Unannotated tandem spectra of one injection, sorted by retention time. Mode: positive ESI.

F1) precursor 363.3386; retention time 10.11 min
    247.2018 | 5
    252.3172 | 7
    253.2751 | 23
    270.3161 | 25
    271.2763 | 100
    289.2892 | 63
    344.3734 | 14
    345.3343 | 63

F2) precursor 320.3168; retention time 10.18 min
    109.1282 | 7
    121.1032 | 8
    169.0324 | 12
    221.1879 | 7
    261.1594 | 18
    262.2391 | 7
    274.2520 | 7
    275.1485 | 7
    276.1520 | 8
    284.1338 | 17
    285.1374 | 11
    292.2225 | 8
    302.1329 | 88
    303.2157 | 100

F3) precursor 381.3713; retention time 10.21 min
    123.1345 | 7
    137.0723 | 4
    151.1334 | 5
    210.1688 | 8
    292.2575 | 20
    321.1649 | 11
    335.2752 | 9
    345.2844 | 17
    363.2653 | 100
    364.2589 | 7

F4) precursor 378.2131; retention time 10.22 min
    99.0513 | 8
    111.1280 | 5
    113.1142 | 5
    115.1390 | 10
    123.0283 | 11
    248.2058 | 5
    282.3373 | 13
    290.2210 | 5
    318.2556 | 13
    342.1785 | 5
    359.2075 | 7
    360.2393 | 100
    361.3107 | 24
    368.7137 | 6

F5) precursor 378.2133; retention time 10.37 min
    98.9901 | 6
    111.1395 | 7
    123.0230 | 8
    282.3224 | 7
    290.2376 | 7
    318.1752 | 15
    320.1392 | 10
    332.3264 | 8
    333.2402 | 7
    334.2820 | 6
    336.2979 | 7
    342.1524 | 9
    360.2297 | 100
    361.2509 | 23

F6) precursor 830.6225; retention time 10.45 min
    311.2979 | 100
    443.3083 | 6
    812.0062 | 4
    812.9614 | 28
    813.6808 | 68

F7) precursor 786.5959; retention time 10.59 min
    443.3594 | 6
    768.6768 | 34
    769.5717 | 100

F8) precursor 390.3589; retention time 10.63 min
    123.1306 | 15
    151.0094 | 10
    169.0923 | 7
    177.0265 | 9
    221.1561 | 9
    302.1032 | 8
    303.3003 | 8
    330.2377 | 9
    345.2513 | 38
    346.4167 | 8
    355.3084 | 14
    362.3993 | 7
    372.4000 | 100
    373.1656 | 22

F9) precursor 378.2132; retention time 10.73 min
    97.1045 | 5
    113.1409 | 7
    123.1385 | 12
    165.1364 | 26
    248.2615 | 5
    304.3298 | 7
    318.2079 | 11
    320.2308 | 7
    333.3829 | 5
    334.3792 | 5
    336.2779 | 5
    342.2540 | 5
    360.2908 | 100
    361.3185 | 15

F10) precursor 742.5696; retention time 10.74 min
    311.2977 | 100
    443.2408 | 7
    724.7415 | 24
    725.5595 | 86

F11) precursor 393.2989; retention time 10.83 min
    95.0921 | 7
    123.0383 | 12
    151.1228 | 12
    179.2137 | 5
    191.1992 | 5
    193.2147 | 5
    233.2135 | 6
    305.1982 | 5
    333.1122 | 13
    335.2445 | 11
    347.3093 | 15
    357.2376 | 17
    374.3423 | 10
    375.3194 | 100

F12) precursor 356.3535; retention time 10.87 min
    180.1059 | 6
    269.1512 | 6
    278.2215 | 8
    281.1350 | 8
    296.1712 | 20
    297.1583 | 7
    298.1755 | 10
    310.3602 | 11
    311.2007 | 15
    312.2095 | 8
    320.2885 | 14
    324.2316 | 7
    338.3799 | 100
    339.3126 | 34

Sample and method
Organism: Homo sapiens
MS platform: LTQ Orbitrap Velos
Preparation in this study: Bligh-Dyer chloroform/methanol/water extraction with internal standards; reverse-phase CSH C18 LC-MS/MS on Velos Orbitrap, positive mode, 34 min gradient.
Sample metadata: strain: HEK293T-ACE2; time: 24 h; treatment: SARS-CoV-2 infection (USA-WA1/2020); material: cells
Dataset: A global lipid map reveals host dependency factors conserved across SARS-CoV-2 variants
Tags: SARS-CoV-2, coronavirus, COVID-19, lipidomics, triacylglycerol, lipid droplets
